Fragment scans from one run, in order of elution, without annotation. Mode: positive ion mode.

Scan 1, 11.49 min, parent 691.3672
571.4173  30 / 572.4203  10 / 691.3661  1000

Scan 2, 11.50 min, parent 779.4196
659.4702  16 / 660.4666  7 / 779.4179  1000

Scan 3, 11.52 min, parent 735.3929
615.4428  21 / 616.4443  8 / 735.3917  1000

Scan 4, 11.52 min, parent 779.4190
659.4703  16 / 660.4619  8 / 779.4179  1000

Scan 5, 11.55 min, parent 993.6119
55.0790  13 / 58.9951  12 / 119.8840  13 / 119.9900  14 / 144.9709  14
171.2186  13 / 201.1122  15 / 247.0190  15 / 313.2372  83 / 401.2195  27
476.9564  17 / 481.2773  161 / 482.2797  28 / 535.3240  150 / 536.3250  42
644.5695  14 / 681.3813  106 / 682.3732  30 / 731.4003  15 / 735.4190  42
736.4371  16 / 763.0338  15 / 940.6141  16 / 993.6085  1000

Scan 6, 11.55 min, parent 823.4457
58.9575  9 / 62.0489  8 / 62.9802  10 / 67.0544  8 / 192.0157  11
217.8605  16 / 241.1176  9 / 320.9584  9 / 346.9028  9 / 361.8501  10
703.4953  17 / 773.7952  9 / 808.4451  9 / 823.4451  1000

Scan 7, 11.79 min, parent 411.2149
80.9475  19 / 90.9766  7 / 142.9382  166 / 158.9642  6 / 160.9488  11
163.0484  5 / 216.9219  13 / 331.2580  7 / 373.4547  6 / 411.2141  1000

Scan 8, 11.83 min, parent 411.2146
56.0336  8 / 69.9552  7 / 80.9478  17 / 83.9783  7 / 87.9517  7
90.9766  16 / 104.0110  9 / 142.9383  178 / 144.0395  8 / 160.9488  7
183.8979  8 / 195.1606  8 / 202.0278  7 / 216.9229  32 / 245.9704  9
393.2928  16 / 411.2146  1000

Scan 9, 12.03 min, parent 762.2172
91.0569  423 / 149.0446  208 / 167.0552  664 / 168.0550  166 / 169.0518  277
225.0421  212 / 226.0432  102 / 227.0393  139 / 239.0945  369 / 240.0956  205
241.0916  293 / 299.0609  737 / 300.0618  474 / 301.0587  1000 / 302.0590  289
303.0565  164 / 345.9760  92 / 346.9734  159 / 356.0706  97 / 357.0681  217
359.0279  321 / 360.0281  312 / 361.0253  718 / 362.0263  264 / 363.0233  236
417.0334  219 / 418.0341  107 / 419.0300  116

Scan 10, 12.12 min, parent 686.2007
91.0570  476 / 114.0730  82 / 149.0446  90 / 167.0551  390 / 168.0541  65
169.0517  65 / 223.0634  78 / 225.0427  295 / 226.0430  83 / 227.0210  65
227.0401  98 / 239.0945  459 / 240.0951  150 / 241.0913  189 / 285.0087  100
299.0612  248 / 300.0617  82 / 301.0592  153 / 341.0148  69 / 355.0690  253
356.0695  161 / 357.0672  294 / 359.0276  882 / 360.0279  512 / 361.0256  1000
420.9914  91 / 429.0860  70 / 431.0859  136

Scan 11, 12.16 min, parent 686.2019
91.0570  488 / 114.0732  78 / 149.0447  102 / 167.0552  365 / 168.0545  63
221.0848  76 / 223.0628  85 / 225.0426  287 / 226.0432  81 / 227.0402  105
239.0945  484 / 240.0947  146 / 241.0919  174 / 285.0093  109 / 299.0613  237
300.0620  88 / 301.0587  133 / 303.0202  64 / 355.0692  283 / 356.0706  162
357.0671  302 / 359.0278  901 / 360.0281  556 / 361.0256  1000 / 373.0789  63
420.9920  83 / 429.0870  71 / 431.0859  148

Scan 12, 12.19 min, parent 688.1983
91.0571  353 / 93.0539  83 / 149.0448  80 / 167.0553  270 / 169.0517  119
225.0434  154 / 226.0437  90 / 227.0410  109 / 239.0949  213 / 240.0959  128
241.0918  273 / 287.0068  79 / 299.0610  109 / 300.0632  71 / 301.0581  148
355.0698  101 / 356.0694  102 / 357.0670  266 / 358.0672  123 / 359.0290  278
359.0658  109 / 360.0284  346 / 361.0260  1000 / 362.0256  395 / 363.0240  406
420.9916  85 / 431.0881  100 / 433.0864  79

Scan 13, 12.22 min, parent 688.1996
91.0570  451 / 114.0739  118 / 167.0556  207 / 223.0625  232 / 224.0648  138
225.0436  208 / 225.0609  127 / 227.0410  180 / 239.0951  225 / 240.0961  155
241.0919  244 / 285.0095  117 / 299.0614  313 / 300.0635  143 / 301.0570  366
305.0188  130 / 355.0697  339 / 356.0689  237 / 357.0670  544 / 358.0688  132
359.0294  447 / 359.0695  100 / 360.0279  393 / 361.0250  1000 / 362.0246  407
363.0233  416 / 373.0811  109 / 431.0854  103

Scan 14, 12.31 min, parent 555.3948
263.1974  59 / 313.1802  327 / 314.1835  521 / 315.1765  1000 / 555.3873  184

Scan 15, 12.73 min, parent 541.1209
117.9367  54 / 124.9946  55 / 154.0803  53 / 157.9050  58 / 180.1310  65
313.2812  59 / 316.7238  54 / 321.7673  52 / 331.3691  55 / 428.1432  53
541.1191  1000

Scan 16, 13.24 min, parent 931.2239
93.1106  29 / 99.1137  36 / 115.9959  29 / 117.8800  33 / 146.9097  48
375.1500  29 / 713.4216  30 / 845.8852  31 / 914.3202  31 / 931.2228  1000

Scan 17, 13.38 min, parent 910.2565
91.0571  416 / 149.0446  177 / 167.0552  683 / 168.0555  137 / 169.0517  230
221.0837  141 / 225.0425  399 / 226.0422  239 / 227.0402  216 / 239.0948  944
240.0958  378 / 241.0922  499 / 299.0616  608 / 300.0618  340 / 301.0583  583
303.0195  158 / 346.9746  143 / 355.0696  438 / 356.0702  342 / 357.0678  601
358.0688  205 / 359.0283  815 / 359.0661  152 / 360.0284  548 / 361.0262  1000
362.0257  373 / 363.0246  216 / 431.0843  138

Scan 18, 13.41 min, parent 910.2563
91.0570  372 / 149.0447  188 / 167.0554  599 / 169.0514  184 / 221.0845  134
225.0426  473 / 226.0434  216 / 227.0409  177 / 239.0948  850 / 240.0951  425
241.0916  481 / 285.0094  154 / 299.0617  656 / 300.0623  414 / 301.0590  572
302.0616  184 / 355.0698  391 / 356.0697  338 / 357.0681  581 / 358.0671  246
359.0279  714 / 359.0658  145 / 360.0279  520 / 361.0259  1000 / 362.0257  357
363.0233  173 / 375.0769  162 / 420.9923  125

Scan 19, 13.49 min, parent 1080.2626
77.0299  52 / 91.0396  47 / 93.9039  54 / 199.8179  51 / 220.8388  51
473.8231  57 / 698.3458  56 / 802.9221  60 / 898.1836  63 / 960.9111  64
1080.2615  1000

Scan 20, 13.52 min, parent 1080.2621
58.9964  41 / 73.9968  41 / 95.0328  44 / 95.9243  44 / 104.0797  44
127.8830  36 / 139.8655  41 / 185.0233  47 / 222.8484  39 / 244.1268  41
311.8931  41 / 319.3581  43 / 328.0310  43 / 331.0453  45 / 435.7901  43
468.1662  42 / 485.7273  41 / 502.8187  44 / 559.7590  44 / 571.4346  50
678.1549  45 / 880.7181  49 / 1080.2577  1000

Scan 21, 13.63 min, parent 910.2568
91.0569  351 / 149.0448  173 / 167.0550  612 / 168.0546  160 / 169.0522  122
225.0421  497 / 226.0434  136 / 227.0404  172 / 239.0947  669 / 240.0958  396
241.0921  305 / 285.0075  133 / 287.0058  145 / 299.0614  616 / 300.0619  370
301.0587  471 / 355.0695  299 / 356.0703  255 / 357.0673  569 / 358.0649  150
359.0283  615 / 360.0273  550 / 361.0262  1000 / 362.0275  318 / 363.0230  218
375.0762  133 / 417.0306  107 / 430.0894  132

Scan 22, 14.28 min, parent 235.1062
111.0533  174 / 113.9634  20 / 131.9742  38 / 151.0387  453 / 154.9903  16
211.9280  17 / 226.8939  19 / 235.1057  1000

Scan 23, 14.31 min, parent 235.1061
111.0533  165 / 131.9740  31 / 151.0387  464 / 226.8933  15 / 235.1057  1000

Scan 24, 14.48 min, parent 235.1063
111.0534  178 / 151.0389  464 / 235.1060  1000

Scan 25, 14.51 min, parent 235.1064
111.0534  168 / 131.9737  20 / 151.0388  463 / 211.9276  15 / 229.9273  15
235.1059  1000

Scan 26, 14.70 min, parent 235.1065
111.0534  164 / 113.9642  14 / 131.9748  13 / 151.0388  432 / 229.9283  15
235.1058  1000

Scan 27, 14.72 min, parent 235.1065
111.0534  170 / 131.9740  18 / 151.0389  452 / 235.1060  1000

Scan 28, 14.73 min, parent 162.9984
116.9660  145 / 139.9819  1000

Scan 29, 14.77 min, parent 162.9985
116.9659  142 / 139.9818  1000

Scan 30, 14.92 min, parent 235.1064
111.0533  174 / 151.0387  466 / 229.9280  15 / 235.1057  1000

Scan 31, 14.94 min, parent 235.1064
111.0532  169 / 131.9741  19 / 151.0387  479 / 235.1057  1000

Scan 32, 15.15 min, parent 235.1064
53.9580  20 / 61.0651  19 / 64.9799  17 / 68.9142  18 / 70.0457  23
74.9622  20 / 86.0413  24 / 87.8841  26 / 88.0366  22 / 102.9352  21
111.0533  168 / 144.0978  20 / 144.9223  24 / 151.0387  424 / 153.1939  20
178.0859  23 / 211.0065  21 / 235.1055  1000

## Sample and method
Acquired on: LTQ Orbitrap Elite
Study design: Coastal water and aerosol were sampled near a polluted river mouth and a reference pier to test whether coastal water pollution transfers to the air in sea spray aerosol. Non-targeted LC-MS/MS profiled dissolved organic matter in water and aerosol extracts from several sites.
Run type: blank
Method: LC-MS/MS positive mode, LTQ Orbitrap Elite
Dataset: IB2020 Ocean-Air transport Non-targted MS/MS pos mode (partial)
